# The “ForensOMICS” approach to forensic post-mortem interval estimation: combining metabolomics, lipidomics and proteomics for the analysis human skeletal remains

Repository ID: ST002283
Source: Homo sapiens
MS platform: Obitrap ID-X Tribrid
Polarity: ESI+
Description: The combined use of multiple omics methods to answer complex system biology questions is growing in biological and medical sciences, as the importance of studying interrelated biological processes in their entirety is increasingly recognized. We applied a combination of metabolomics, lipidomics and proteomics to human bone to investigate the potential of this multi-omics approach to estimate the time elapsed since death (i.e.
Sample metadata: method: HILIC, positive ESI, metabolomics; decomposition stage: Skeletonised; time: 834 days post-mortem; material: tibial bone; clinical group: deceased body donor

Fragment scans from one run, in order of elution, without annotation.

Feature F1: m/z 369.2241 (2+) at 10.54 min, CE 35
173.4632  100
147.3559  97
541.3187  95
439.2782  76
147.3659  73
147.3467  70
640.3876  70
200.1013  66
127.0860  66
173.4556  64
147.3758  60
155.0807  58
696.6136  58
429.1319  53
278.3492  52
235.5898  50
362.7039  49
133.6722  46
249.9077  45
129.1015  45
141.1018  44
147.3840  43

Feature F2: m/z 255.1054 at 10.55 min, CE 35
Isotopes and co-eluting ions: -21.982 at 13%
255.1053  100
211.0786  18
81.0772  16
223.1232  15
139.9314  15
76.8775  15
62.9814  15
150.9889  14
195.7689  13
63.0650  13
126.0515  13

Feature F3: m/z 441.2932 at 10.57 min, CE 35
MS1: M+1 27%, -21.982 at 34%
441.2934  100
70.0647  27
127.0861  19
155.0807  16
415.9526  10
357.2637  8
270.7512  8

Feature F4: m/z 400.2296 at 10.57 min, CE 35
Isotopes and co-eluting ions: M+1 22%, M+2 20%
400.2297  100
70.0647  41
127.0863  30
343.3001  17
86.0960  16
252.8491  15
379.2263  14
71.0211  14
150.0769  14
176.0976  14
64.0276  13
133.0076  13

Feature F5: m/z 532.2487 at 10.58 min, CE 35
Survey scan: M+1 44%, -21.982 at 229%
532.2477  100
319.1362  7
487.2259  4
378.1733  3
104.9735  2
93.9594  2
350.8818  2
123.8621  2
76.9011  2

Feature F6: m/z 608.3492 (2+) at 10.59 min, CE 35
173.4579  100
591.3547  41
608.3550  35
173.4669  23
133.0851  17
1131.2998  11
658.8657  10
177.1117  10
491.9053  10
736.1946  9
468.9242  8
511.3443  8
189.0772  8
278.1552  8
275.0905  8
187.4715  7
197.4416  7
225.4033  7
193.5692  7
147.9393  7
128.9618  7
124.6613  6

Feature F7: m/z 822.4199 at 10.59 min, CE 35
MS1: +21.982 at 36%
822.4168  100
296.1221  5
588.8802  3
279.7707  3
750.8865  3
179.0802  2
127.0855  2
113.0700  2
118.9445  2
90.9588  2
109.9640  1

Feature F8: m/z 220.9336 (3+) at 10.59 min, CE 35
173.4557  100
173.4649  88
90.9762  79
498.2431  36
114.4005  36
118.5668  30
595.3675  29
365.4451  28
84.0055  27
152.6561  27
94.1705  25
121.3421  25

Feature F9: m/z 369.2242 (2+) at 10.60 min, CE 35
173.4619  100
129.1017  37
581.3476  23
528.2859  21
738.6320  18
174.2609  16
268.1020  16
280.3807  15
183.1482  14
202.2546  14
161.8461  14
173.5276  13
155.3418  13
167.0238  13
128.4447  11
122.5995  10
96.7968  10
93.0830  9
103.0748  9
95.7250  8
84.2931  8
94.1180  8

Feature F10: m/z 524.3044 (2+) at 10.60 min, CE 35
173.4617  100
524.2990  25
155.0812  16
794.4592  13
602.7435  12
569.3492  11
197.3232  11
784.8085  11
219.6074  9
237.4194  9
150.5399  9
212.6297  8
157.8508  8
207.3040  8
120.9215  7
129.5355  7
102.3218  6
110.9311  6

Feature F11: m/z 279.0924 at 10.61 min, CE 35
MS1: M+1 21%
173.4645  100
173.4559  98
204.9454  33
56.9076  31
75.0012  30
204.4059  29
149.6867  27
216.7344  27
99.1448  27
102.3349  26
73.5848  25
60.3006  25

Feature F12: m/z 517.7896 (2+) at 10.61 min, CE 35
173.4624  100
838.4482  96
517.7887  79
169.1328  71
937.5179  27
781.4283  26
585.3094  23
155.0807  20
127.0858  19
197.1273  14
966.5281  14
489.0907  14
567.7044  14
280.1587  13
281.2915  13
319.9576  13
246.9085  12
197.0381  12
257.9168  12
172.3931  11
176.5747  10
117.6032  9

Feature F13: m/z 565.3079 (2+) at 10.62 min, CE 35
753.4341  100
173.4592  71
548.3345  24
377.2224  19
565.3098  16
250.1013  16
212.1018  15
580.8243  15
507.6776  14
301.6595  13
234.2097  13
301.1592  12
226.4239  12
120.0801  12
206.7778  12
210.9062  11
179.6631  10
127.4207  10
117.2442  9
106.0327  9
114.2040  9
110.4966  9

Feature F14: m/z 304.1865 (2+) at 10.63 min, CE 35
173.4616  100
510.3138  91
439.2763  41
208.8820  40
226.8929  35
280.8674  32
141.1014  21
265.6305  18
227.5421  17
91.0536  17
546.0740  16
182.4492  16
386.2010  15
147.7057  15
87.7092  15
129.1019  15
154.0530  14
143.4981  14
116.8227  14
545.4986  13

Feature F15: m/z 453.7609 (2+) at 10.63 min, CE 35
173.4601  100
710.3920  59
169.1330  24
453.7604  22
390.1734  20
409.1786  19
496.0452  19
510.4217  18
503.2349  18
221.4780  17
312.1645  17
626.7382  17
283.8542  17
392.2927  15
197.1276  15
158.1662  14
263.1767  14
147.9482  13
155.0810  13
153.7644  13
132.5988  12
170.3983  12

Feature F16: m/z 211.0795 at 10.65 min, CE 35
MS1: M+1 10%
211.0793  100
173.4557  35
173.4649  29
152.9583  14
113.6870  14
97.9840  14
142.6694  13
105.6837  13
108.3143  13
53.3821  12
128.5253  12
60.2599  12
54.6835  11

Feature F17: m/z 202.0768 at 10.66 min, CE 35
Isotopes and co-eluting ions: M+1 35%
202.0769  100
189.9998  3
122.9808  3

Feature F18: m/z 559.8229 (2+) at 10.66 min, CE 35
173.4631  100
147.3554  94
559.8190  92
765.4694  77
147.3655  68
875.9999  58
737.4402  57
147.3469  56
532.7922  55
794.4617  54
172.0184  54
147.3745  50
147.3368  49
371.1174  48
155.0809  48
173.4557  47
186.4594  47
194.7341  46
292.9102  46
217.8291  45
262.6955  45
735.7646  45

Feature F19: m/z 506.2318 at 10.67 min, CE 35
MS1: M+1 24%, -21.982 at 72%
506.2320  100
461.2083  4
89.0591  4
388.1594  3
488.2213  3
407.2386  2
84.8709  2
177.7867  2
131.0547  2

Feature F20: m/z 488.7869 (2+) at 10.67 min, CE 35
173.4603  100
488.7871  78
555.3339  30
808.4749  25
226.1181  25
751.4545  18
879.5163  18
774.4500  16
141.1017  14
429.4652  14
334.2168  14
169.0959  13
700.9146  13
173.6048  13
284.7427  13
518.3992  13
446.7135  13
265.4357  12
322.0012  12
274.0815  12
204.0927  11
178.0374  11

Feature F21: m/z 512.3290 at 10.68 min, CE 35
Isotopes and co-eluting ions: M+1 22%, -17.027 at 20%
512.3283  100
70.0648  25
127.0861  22
89.0592  12
84.1162  10

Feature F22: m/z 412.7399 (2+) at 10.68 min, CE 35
127.0859  100
412.7387  89
396.1864  71
429.2924  63
173.4625  51
285.1176  51
147.3537  41
147.3618  38
557.3516  38
654.4050  36
588.1376  35
781.5136  35
243.3571  34
143.0807  33
147.3432  33
147.3717  30
207.6245  30
651.8607  29
345.7152  28
155.0808  28
147.3254  27
171.0749  27

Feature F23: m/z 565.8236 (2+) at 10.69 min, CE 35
565.8228  100
935.5069  49
169.1328  46
934.5192  44
173.4583  25
147.3580  24
147.3493  18
147.3790  18
361.8076  17
147.3685  17
1033.5895  16
526.9380  15
418.8454  15
226.4195  14
147.3387  14
211.6460  12
123.2714  11
131.0378  10

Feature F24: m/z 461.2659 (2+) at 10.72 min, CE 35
461.2654  100
173.4562  34
319.1369  25
412.7389  25
526.3085  25
173.4653  18
824.4676  16
327.7037  16
143.1170  15
127.0858  15
623.3518  10
382.3824  9
711.4243  9
312.1830  9
856.2927  9
484.1500  8
181.3801  7
170.8749  7
115.0863  6
122.7623  6
103.3634  6
109.2280  5

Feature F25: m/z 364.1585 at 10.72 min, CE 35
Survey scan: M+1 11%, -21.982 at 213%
364.1579  100
162.1244  4
270.3374  3
300.0323  3
120.1257  3
238.2815  3

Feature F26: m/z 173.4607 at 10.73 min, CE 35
173.4625  100
64.7573  23
62.1688  23
87.2500  23
83.7821  22
92.0304  21
80.7198  21
66.2204  21
51.3790  20
128.3110  20
114.0276  20
50.5244  19
116.0705  19
64.5217  17
147.2906  17

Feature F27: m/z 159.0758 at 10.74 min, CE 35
159.0757  100
113.0703  95
83.0598  76
84.0438  49
72.0441  38
96.9889  31
150.9110  30
55.9136  30
153.0149  29

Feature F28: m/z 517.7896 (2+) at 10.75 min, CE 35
173.4629  100
517.7890  58
781.4318  46
838.4437  34
682.3608  28
439.7445  28
127.0859  27
155.0809  25
169.1326  20
296.2651  17
170.3215  16
986.7505  16
245.5413  15
204.7117  14
153.6547  13
294.1040  13
184.4778  13
201.7018  12
183.6396  12
172.3432  11
108.2875  11
151.0148  11

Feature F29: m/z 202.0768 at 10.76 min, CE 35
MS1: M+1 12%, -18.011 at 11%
202.0769  100
70.0647  10
72.0804  7
143.1175  4
91.0534  3
103.1286  3
57.9482  3
62.9979  3

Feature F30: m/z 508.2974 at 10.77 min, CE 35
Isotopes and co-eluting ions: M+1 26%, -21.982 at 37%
508.2975  100
70.0648  24
133.0855  15
491.4266  13
89.0592  13
69.0168  11
398.6959  11
460.2049  10
166.9005  10
265.9956  10
463.0653  9
196.0875  9
114.1566  9
223.9299  8

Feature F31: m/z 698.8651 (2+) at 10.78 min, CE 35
698.8674  100
173.4645  49
173.4550  36
753.4319  25
1290.6274  12
320.6737  11
687.8067  11
788.3251  10
758.2180  9
174.1122  9
528.3219  9
256.1432  9
535.9802  9
603.3411  9
221.7854  8
285.0007  8
240.4823  7

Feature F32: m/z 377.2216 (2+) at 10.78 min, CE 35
173.4590  100
173.4672  31
86.0596  26
640.3860  21
377.2225  17
143.0807  16
630.7560  15
173.4521  14
360.9888  14
191.6421  13
249.4126  13
312.8639  13
521.1420  13
180.3890  12
160.4760  12
206.1586  12
257.9858  12
170.5443  11
198.3713  11
199.6520  11
124.3791  11
113.4501  11

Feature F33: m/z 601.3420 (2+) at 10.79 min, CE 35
601.3405  100
173.4565  12
226.1175  12
1033.5842  11
751.4520  11
147.3692  10
147.3606  10
879.5107  9
254.1487  9
173.4640  9
479.2601  9
147.3507  9
651.1600  8
147.3789  8
780.4344  8
673.1049  8
480.8026  8
467.6298  8
169.0963  7
270.6502  7
510.1794  7
186.3519  6

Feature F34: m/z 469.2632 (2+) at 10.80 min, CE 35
585.3074  100
173.4592  99
684.3726  84
147.3626  81
147.3719  73
147.3534  71
391.2156  63
304.2477  57
127.0861  54
747.2856  52
303.2708  49
186.4693  48
536.7952  47
355.3129  47
128.3413  44
333.6057  44
169.1323  42
155.0810  41
167.2161  41
144.8823  39
147.3427  39
175.6832  38

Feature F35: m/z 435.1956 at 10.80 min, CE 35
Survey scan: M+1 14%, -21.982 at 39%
435.1951  100
383.7146  8
123.0371  7
198.8788  7
277.9571  7
130.0177  7
167.0329  6
103.9310  6
100.0285  6
99.9666  5

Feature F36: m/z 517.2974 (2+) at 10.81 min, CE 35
517.2972  100
780.4455  68
155.0807  56
439.2524  41
173.4611  39
709.4083  38
147.3598  38
127.0859  37
581.3459  29
723.4257  25
169.1324  25
254.1488  24
147.3698  24
147.3779  23
781.4349  23
529.7881  22
147.3401  22
147.3500  21
342.5314  20
608.2962  20
179.4088  20
260.1664  20

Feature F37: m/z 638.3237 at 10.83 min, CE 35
638.3239  100
89.0591  29
339.2012  22
242.1490  20
268.1278  16
129.1014  12
538.6985  12
177.1120  12
347.7150  11
189.8190  11
324.9902  10
624.0914  10
531.8069  10
133.0851  10
173.1225  9

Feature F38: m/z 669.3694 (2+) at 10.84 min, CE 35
669.3696  100
147.3561  28
173.4586  23
147.3465  22
147.3661  22
145.1326  19
1133.0265  18
1164.1591  17
483.9268  17
234.5979  15
127.7050  13
232.2575  13
267.0823  12
213.8049  12
147.3365  12
151.1982  11
128.8592  11
176.9292  11

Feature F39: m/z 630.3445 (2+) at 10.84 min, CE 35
630.3435  100
173.4641  33
173.4545  21
838.4497  13
781.4243  10
155.0810  9
226.1174  8
1091.5865  8
169.1328  7
585.3102  6
379.8055  6
222.1504  6
889.4744  6
312.1817  6
684.8529  6
397.8785  6
489.2860  6
203.7256  5
231.3954  5
154.0482  5
169.0960  5
144.7050  4

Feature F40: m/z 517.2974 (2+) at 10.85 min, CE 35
439.2531  100
517.2971  87
155.0809  85
780.4446  52
127.0859  50
781.4420  48
482.2838  45
173.4593  44
709.4058  43
147.3562  38
141.1019  36
710.3975  34
681.3817  34
147.3648  30
439.7483  26
652.3876  25
545.1206  24
147.3465  24
578.9965  24
147.3370  24
169.1330  24
226.1553  23

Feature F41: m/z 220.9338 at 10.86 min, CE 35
173.4601  100
90.9762  40
77.7699  12
93.3819  11
80.3201  11
75.0686  11
76.5519  10
104.2099  10
209.4905  10
76.6181  10
70.8781  10
96.6981  10
132.2092  10

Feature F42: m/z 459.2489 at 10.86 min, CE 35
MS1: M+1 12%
459.2484  100
70.0647  17
237.1337  11
311.1811  9
254.1609  8
274.9983  7
165.9222  6
68.0116  6
112.0864  6
303.2147  6
328.8706  5
98.0001  5

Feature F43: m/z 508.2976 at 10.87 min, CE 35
508.2973  100
89.0593  21
70.0649  12
112.0865  12
133.0851  11
420.9833  11
443.8238  11
378.0172  10
159.0722  10
169.1072  9
119.0551  9
181.8223  8
168.9925  8

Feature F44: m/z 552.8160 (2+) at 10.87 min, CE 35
780.4429  100
723.4222  68
285.1535  40
147.3631  35
552.8144  35
173.4616  34
147.3534  30
127.0859  30
527.3034  28
724.4188  27
169.1326  26
147.3725  25
1105.4261  25
171.0755  25
517.2968  24
739.2728  23
382.2067  22
188.1019  22
507.1921  22
917.5137  21
155.0810  21
742.7130  21

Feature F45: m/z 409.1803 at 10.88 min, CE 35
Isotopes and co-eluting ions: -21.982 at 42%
409.1802  100
205.2309  10
236.8404  8
97.8536  8
251.9670  7

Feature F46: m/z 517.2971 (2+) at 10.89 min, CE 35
517.2972  100
173.4650  99
173.4551  81
127.0860  56
439.7437  55
155.0807  54
866.4793  38
226.1182  37
613.3400  36
254.1484  30
555.3371  28
169.0965  26
259.8278  26
859.5459  25
781.4319  24
886.8297  23
234.1920  22
424.8821  22
289.7680  22
167.6467  22
282.3312  22
278.4822  22

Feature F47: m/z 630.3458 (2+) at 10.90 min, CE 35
630.3467  100
169.1330  12
173.4631  12
147.3515  11
147.3605  11
127.0859  8
164.8313  8
147.3699  7
1034.5739  7
838.4435  7
204.7468  6
458.2842  6
431.2183  6
276.2977  6
242.2921  6
374.2220  6
481.0653  5
155.0808  5
173.4556  5
236.5418  5
159.0455  5
174.5769  5

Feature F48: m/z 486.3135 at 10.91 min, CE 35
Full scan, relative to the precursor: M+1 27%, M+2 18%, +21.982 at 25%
486.3134  100
70.0647  14
169.1076  12
197.1020  10
422.2165  7
313.2118  7
113.9877  7
80.0154  6
368.8362  6
94.8948  6

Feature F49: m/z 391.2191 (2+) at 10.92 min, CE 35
585.3075  100
173.4647  88
684.3749  80
173.4555  61
169.1328  51
586.3100  42
618.8007  29
597.1360  27
450.2609  27
630.5542  26
309.0181  25
180.8887  22
283.7393  22
263.4749  21
176.1962  20
180.9981  19
149.0226  18
186.1309  18
175.3783  18
109.6735  17
100.5422  16
134.6876  16

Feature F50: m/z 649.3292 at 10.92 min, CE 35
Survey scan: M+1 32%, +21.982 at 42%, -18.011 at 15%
649.3278  100
479.2600  21
86.0596  15
171.0759  13
385.0281  9
102.1125  8
459.3002  8
293.8224  8
144.1358  8
212.1374  8
406.7305  8
146.0036  7
382.1621  7

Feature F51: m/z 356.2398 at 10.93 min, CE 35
356.2397  100
70.0647  57
91.9718  25
163.0336  25
139.0609  24
93.9354  24
310.3480  23
142.0657  20

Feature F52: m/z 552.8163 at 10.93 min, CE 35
171.0755  100
127.0862  83
382.2078  72
285.1532  61
89.0592  56
155.0809  48
268.1283  47
169.1331  44
488.7849  39
115.0859  38
86.0592  35
383.1584  33
308.8684  31
228.9462  31
125.0284  31
341.6932  31
97.0312  30
74.8811  29
202.9814  28
155.2026  28

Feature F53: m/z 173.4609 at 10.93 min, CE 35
164.9184  100
142.0477  94
73.9064  92
120.9003  86
117.8857  85

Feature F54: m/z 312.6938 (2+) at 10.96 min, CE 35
129.1016  100
169.1326  67
84.0803  46
155.0806  32
428.2596  30
127.0861  29
173.4556  26
173.4643  21
429.2435  17
527.3268  16
141.1011  15
186.1231  15
312.6940  14
226.1169  14
79.1358  13
142.3450  13
121.9122  13
250.6730  13
202.2100  13
97.6380  13
623.0061  13
199.3934  12

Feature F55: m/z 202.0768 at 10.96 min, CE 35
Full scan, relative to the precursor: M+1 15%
202.0769  100
72.0805  5
113.1128  3
54.0133  3

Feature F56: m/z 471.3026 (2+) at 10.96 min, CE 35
471.3027  100
454.2767  12
145.0965  12
173.4562  11
197.1025  8
489.8060  8
173.4653  6
911.5132  5
755.2745  5
792.4192  4
169.1080  4
212.6199  4
465.2013  4
188.6678  4
141.0132  4
135.2656  4
143.6218  3
111.6529  3
113.6163  3
95.2652  3

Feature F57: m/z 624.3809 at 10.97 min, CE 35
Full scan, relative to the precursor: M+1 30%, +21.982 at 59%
624.3801  100
428.2603  17
129.1016  16
186.1228  12
127.0859  8
155.0811  7
426.7276  6
226.1186  6
255.8373  6
89.0594  6
382.4310  6
262.7396  5
244.7503  5
189.7937  5
429.1559  5
607.3555  5
134.0973  5

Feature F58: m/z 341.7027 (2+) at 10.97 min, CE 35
173.4602  100
472.2601  86
585.3439  69
345.9040  43
115.0860  41
201.5631  37
339.6956  34
196.0967  34
183.1487  33
465.3855  33
257.6463  32
175.4147  32
316.9007  30
102.9525  30
655.3316  30
163.0819  29
242.7912  28
136.8474  27
120.6037  27

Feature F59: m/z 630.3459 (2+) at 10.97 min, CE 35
630.3466  100
173.4599  46
866.4820  18
613.3416  14
809.4657  14
169.1324  13
155.0809  12
226.1178  11
127.0860  10
976.5718  9
563.7499  8
871.1373  8
808.4753  8
980.3199  7
517.7892  7
410.5595  7
169.0960  7
310.9544  7
1091.5809  7
210.7438  7
484.4872  6
171.0755  6

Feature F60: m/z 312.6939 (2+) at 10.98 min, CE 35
129.1017  100
169.1328  71
84.0803  59
173.4641  40
155.0809  40
429.2447  31
127.0861  27
173.4551  21
528.3140  18
428.2603  15
204.1335  14
141.1019  14
186.1227  13
86.8002  12
106.6889  12
122.9464  12
367.0895  12
429.8572  11
169.0972  11
309.4085  11
236.3852  11

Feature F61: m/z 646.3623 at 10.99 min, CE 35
646.3624  100
416.2253  5
89.0592  3
473.2460  3
471.5599  3
582.3466  3
393.2195  2
310.9046  2
83.1071  2
315.2185  2
177.1115  2
343.2207  2
145.9278  2
99.9109  2

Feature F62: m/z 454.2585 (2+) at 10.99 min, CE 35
173.4591  100
129.1018  11
321.6111  11
269.0878  11
266.3072  10
430.1784  10
322.9302  10
772.4009  9
680.3781  9
168.4030  9
155.4984  8
171.2951  8
173.8164  8
148.5371  8
136.9419  8
96.4601  7
116.1477  6
108.7235  6
99.2578  5

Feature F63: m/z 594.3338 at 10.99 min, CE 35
594.3330  100
127.0859  74
89.0591  58
155.0806  51
133.0850  50
318.0732  42
194.1370  39
254.1475  36
480.4025  36
97.9258  36
532.3220  36
568.4175  36
283.2634  36
153.9501  33
313.1466  33
